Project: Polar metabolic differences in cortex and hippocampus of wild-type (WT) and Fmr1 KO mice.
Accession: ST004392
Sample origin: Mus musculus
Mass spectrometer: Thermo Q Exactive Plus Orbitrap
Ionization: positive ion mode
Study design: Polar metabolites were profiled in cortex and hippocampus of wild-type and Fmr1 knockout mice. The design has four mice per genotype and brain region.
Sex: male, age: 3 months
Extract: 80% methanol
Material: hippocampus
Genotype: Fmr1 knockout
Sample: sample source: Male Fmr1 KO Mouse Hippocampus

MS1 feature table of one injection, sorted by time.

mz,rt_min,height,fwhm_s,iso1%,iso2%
220.127,4.35,1.4e5,25,-,-
219.134,4.35,1.3e5,39,-,-
90.038,4.35,7.5e4,17,-,-
275.083,4.35,6.6e4,9,-,-
300.779,4.35,5.4e4,22,-,-
341.396,4.35,4.1e4,7,-,-
226.180,4.35,3.9e4,13,-,-
136.056,4.37,1.6e5,16,-,-
136.066,4.37,1.5e5,29,-,-
230.138,4.37,1.4e5,29,-,-
174.112,4.37,9.2e4,46,-,-
160.097,4.37,7.7e4,72,-,-
106.087,4.37,7.5e4,9,-,-
242.113,4.37,5.9e4,16,-,-
138.091,4.37,5.4e4,20,-,-
139.050,4.40,4.6e5,20,10,-
112.062,4.40,1.4e5,16,-,-
167.045,4.40,1.3e5,26,-,-
238.107,4.40,6.1e4,32,-,-
194.983,4.40,4.8e4,17,-,-
120.091,4.40,3.9e4,10,-,-
159.149,4.40,3.4e4,13,-,-
126.066,4.42,4.1e5,25,-,-
243.103,4.42,9.2e4,35,-,-
218.149,4.42,8.7e4,23,-,-
369.149,4.42,7.8e4,25,-,-
215.094,4.42,5.3e4,16,-,-
115.095,4.42,4.8e4,9,-,-
354.408,4.42,4.4e4,19,-,-
82.066,4.42,3.9e4,19,-,-
85.029,4.45,1.5e5,30,-,-
146.117,4.45,7.5e4,46,-,-
120.089,4.45,6.9e4,68,-,-
124.040,4.45,3.9e4,19,-,-
173.081,4.45,3.4e4,10,-,-
103.054,4.47,2.8e5,9,-,-
246.114,4.47,1.8e5,39,-,-
136.057,4.47,1.1e5,9,-,-
114.055,4.47,9.9e4,20,-,-
181.064,4.47,7.6e4,23,-,-
